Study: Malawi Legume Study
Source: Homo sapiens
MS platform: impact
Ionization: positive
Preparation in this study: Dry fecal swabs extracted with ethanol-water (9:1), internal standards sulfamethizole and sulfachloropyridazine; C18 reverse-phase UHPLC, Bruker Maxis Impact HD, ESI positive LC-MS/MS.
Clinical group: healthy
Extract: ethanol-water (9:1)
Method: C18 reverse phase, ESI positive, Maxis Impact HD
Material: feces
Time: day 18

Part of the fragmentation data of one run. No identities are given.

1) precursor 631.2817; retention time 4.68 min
strong (>30%): 347.1281 365.1364 631.2791
medium (5-30%): 206.0482 222.0462 242.0712 303.1718 329.1198 348.1272 359.1255 366.1344 377.1343 400.1302 401.1317 506.1982 509.2184
weak (<5%): 254.0708 508.2009

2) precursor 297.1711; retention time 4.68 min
strong (>30%): 126.0912 131.0747 154.0743 166.0863 180.1029 235.1298
medium (5-30%): 110.0610 124.0762 125.0840 136.0781 138.0891 145.0690 164.0734 167.0897 172.0876 179.0948 271.1461 291.1716

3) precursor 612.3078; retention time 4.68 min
strong (>30%): 202.0840 313.1526 325.1537
medium (5-30%): 146.0590 180.1025 190.0832 303.1686 314.1547 347.1259 468.2466 490.2304
weak (<5%): 365.1385 367.1607 508.2231 593.3319

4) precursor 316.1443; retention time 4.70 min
strong (>30%): 180.1010 303.1719
medium (5-30%): 105.0326 121.0890 124.0748 149.0608 178.0562 181.1050 222.0421 240.0549 258.0666 316.1461
weak (<5%): 120.0776 204.0366 224.0663 241.0577 259.0604 259.1795

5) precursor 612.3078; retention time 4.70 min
strong (>30%): 202.0843 313.1523 325.1520
medium (5-30%): 146.0583 180.1024 190.0841 303.1700 314.1569 326.1548 365.1399 490.2315
weak (<5%): 367.1592

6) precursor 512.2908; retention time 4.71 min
strong (>30%): 180.1006 316.1432 347.1327
medium (5-30%): 124.0752 142.0275 180.1301 181.1046 218.0696 240.0560 303.1700 315.9721 317.1491 338.6670 348.1305 365.1401 413.2404 458.3314 510.3598

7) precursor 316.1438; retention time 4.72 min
strong (>30%): 149.0598 180.1030 303.1731
medium (5-30%): 124.0727 138.0885 181.1031 196.0700 204.0345 214.0650 222.0441 240.0539 258.0625
weak (<5%): 121.0914 133.0332 134.0943 178.0484 267.1236 304.1748

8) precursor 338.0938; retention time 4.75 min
strong (>30%): 180.1013 303.1689 316.1447
medium (5-30%): 124.0718 125.0810 134.0972 138.0750 160.0734 168.0359 181.1069 214.0782 222.0485 240.0581 242.9472 258.0696 268.9216 304.1702 328.1405

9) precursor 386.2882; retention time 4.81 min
strong (>30%): 386.2881
medium (5-30%): 166.0863 309.2075
weak (<5%): 97.0653 124.0666 131.0755 149.1337 161.1290 165.1621 173.0046 182.1048 252.0593 279.1443 303.1876 337.1179 353.2224 367.2431 384.2740

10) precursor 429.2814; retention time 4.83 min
strong (>30%): 429.2817
medium (5-30%): 86.1012 114.9214 140.0734 171.1211 249.0742 297.1765 315.1086 356.6678 366.2090 383.4036 387.2322 400.8987 406.7868 408.1036 408.9544 413.3094 427.3441

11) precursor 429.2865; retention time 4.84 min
strong (>30%): 429.2860
medium (5-30%): 113.0945 124.0737 141.0716 147.0644 147.1206 183.0255 197.1388 200.0443 203.1256 229.1485 255.2220 294.2306 303.0115 315.1111 372.2260 393.2737 413.3000

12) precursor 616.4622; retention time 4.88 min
strong (>30%): 158.9718 175.1309 227.0779 245.9359 270.9810 285.9488 289.9464 291.9492 313.1462 349.9599 351.9622 455.9909 475.9915 511.2034 513.2231 529.2224 540.0090 616.4573
